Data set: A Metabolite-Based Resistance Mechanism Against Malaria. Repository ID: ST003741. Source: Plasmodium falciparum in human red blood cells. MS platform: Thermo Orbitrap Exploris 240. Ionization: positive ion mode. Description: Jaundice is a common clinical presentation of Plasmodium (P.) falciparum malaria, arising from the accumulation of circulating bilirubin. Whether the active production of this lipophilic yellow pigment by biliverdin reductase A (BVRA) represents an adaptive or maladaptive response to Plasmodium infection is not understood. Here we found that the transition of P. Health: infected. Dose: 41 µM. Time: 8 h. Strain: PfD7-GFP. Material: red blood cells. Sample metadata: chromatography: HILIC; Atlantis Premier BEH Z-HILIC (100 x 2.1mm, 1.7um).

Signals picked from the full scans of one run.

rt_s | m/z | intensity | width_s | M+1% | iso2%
85 | 436.253 | 6.3e4 | 6 | - | -
86 | 170.117 | 4.0e5 | 4 | - | -
86 | 619.162 | 3.3e5 | 6 | 44 | -
86 | 167.154 | 3.1e5 | 4 | - | -
86 | 333.144 | 2.9e5 | 5 | 22 | -
86 | 261.130 | 2.6e5 | 4 | - | -
86 | 188.128 | 2.6e5 | 4 | - | -
86 | 315.133 | 2.5e5 | 5 | 16 | -
86 | 80.020 | 2.4e5 | 5 | - | -
86 | 277.104 | 1.9e5 | 4 | - | -
86 | 408.368 | 9.5e4 | 30 | - | -
86 | 697.211 | 9.0e4 | 4 | - | -
86 | 328.213 | 7.0e4 | 5 | - | -
86 | 398.326 | 6.8e4 | 4 | - | -
87 | 674.134 | 7.6e4 | 4 | - | -
88 | 217.104 | 2.7e5 | 5 | - | -
88 | 212.149 | 2.6e5 | 5 | - | -
88 | 233.078 | 2.1e5 | 5 | - | -
88 | 284.187 | 2.0e5 | 4 | - | -
88 | 89.059 | 7.9e4 | 5 | - | -
88 | 182.190 | 7.7e4 | 6 | - | -
88 | 133.086 | 5.6e4 | 8 | - | -
89 | 177.112 | 6.0e4 | 5 | - | -
90 | 90.055 | 1.8e5 | 41 | - | -
90 | 391.149 | 1.7e5 | 7 | - | -
90 | 468.389 | 1.1e5 | 25 | 42 | -
90 | 309.227 | 8.9e4 | 238 | - | -
90 | 350.326 | 6.8e4 | 24 | - | -
91 | 79.019 | 4.6e5 | 6 | - | -
91 | 424.363 | 1.4e5 | 84 | - | -
91 | 600.466 | 9.2e4 | 5 | - | -
91 | 496.420 | 8.7e4 | 28 | - | -
91 | 614.482 | 8.5e4 | 9 | - | -
91 | 244.190 | 8.1e4 | 17 | - | -
91 | 482.191 | 7.4e4 | 6 | - | -
91 | 186.221 | 4.9e5 | 6 | - | -
91 | 76.039 | 4.4e5 | 30 | - | -
91 | 617.205 | 3.0e5 | 13 | - | -
91 | 68.243 | 2.7e5 | 4 | - | -
91 | 526.430 | 1.2e5 | 26 | - | -
91 | 336.310 | 1.2e5 | 38 | - | -
91 | 682.168 | 1.1e5 | 18 | - | -
91 | 380.336 | 1.1e5 | 151 | - | -
91 | 452.394 | 1.0e5 | 22 | - | -
91 | 570.456 | 9.7e4 | 18 | - | -
91 | 705.242 | 8.0e4 | 6 | - | -
91 | 223.943 | 7.2e4 | 7 | - | -
91 | 226.180 | 6.4e4 | 17 | - | -
92 | 661.173 | 5.6e5 | 5 | 34 | -
92 | 669.178 | 4.8e5 | 5 | 35 | 26
92 | 68.687 | 4.3e5 | 4 | - | -
92 | 154.045 | 3.1e5 | 7 | - | -
92 | 655.207 | 3.1e5 | 5 | 30 | -
92 | 661.234 | 2.5e5 | 7 | 44 | -
92 | 803.296 | 2.2e5 | 5 | 62 | -
92 | 674.216 | 1.6e5 | 6 | - | -
92 | 154.296 | 1.4e5 | 6 | - | -
92 | 779.132 | 1.3e5 | 4 | - | -
92 | 660.166 | 1.3e5 | 7 | - | -
92 | 698.090 | 1.2e5 | 6 | - | -
92 | 661.216 | 8.0e4 | 10 | - | -
92 | 540.446 | 6.9e4 | 25 | - | -
92 | 74.096 | 6.5e4 | 6 | - | -
92 | 721.237 | 5.6e4 | 16 | - | -
93 | 675.212 | 3.6e5 | 5 | 31 | -
93 | 228.195 | 3.3e5 | 54 | - | -
93 | 632.170 | 3.2e5 | 7 | - | -
93 | 438.378 | 1.7e5 | 117 | - | -
93 | 154.043 | 1.2e5 | 7 | - | -
93 | 282.278 | 6.6e4 | 14 | - | -
94 | 633.254 | 4.9e5 | 4 | - | -
94 | 529.399 | 4.7e5 | 4 | - | -
94 | 124.058 | 4.3e5 | 6 | - | -
94 | 120.048 | 4.3e5 | 5 | - | -
94 | 139.123 | 2.0e5 | 4 | - | -
94 | 301.957 | 2.0e5 | 3 | - | -
94 | 379.149 | 2.0e5 | 5 | - | -
94 | 480.344 | 1.9e5 | 3 | - | -
94 | 482.404 | 1.8e5 | 34 | - | -
94 | 173.548 | 1.5e5 | 4 | - | -
94 | 420.331 | 1.1e5 | 7 | - | -
95 | 660.212 | 1.6e5 | 18 | - | -
96 | 178.122 | 4.7e5 | 3 | - | -
96 | 706.218 | 2.3e5 | 59 | - | -
96 | 664.159 | 1.3e5 | 8 | - | -
96 | 720.234 | 1.3e5 | 14 | - | -
96 | 384.295 | 8.7e4 | 31 | - | -
97 | 184.985 | 2.4e5 | 82 | - | -
97 | 94.032 | 9.4e4 | 14 | - | -
97 | 633.174 | 7.2e4 | 29 | - | -
97 | 556.441 | 6.4e4 | 169 | - | -
97 | 681.481 | 5.5e4 | 7 | - | -
98 | 61.048 | 2.0e5 | 33 | - | -
98 | 79.011 | 1.5e5 | 6 | - | -
98 | 146.081 | 5.7e4 | 7 | - | -
99 | 146.154 | 1.4e5 | 6 | - | -
99 | 707.221 | 1.2e5 | 19 | - | -
99 | 85.076 | 7.2e4 | 10 | - | -
100 | 217.154 | 1.7e5 | 4 | - | -
100 | 364.342 | 7.8e4 | 62 | - | -
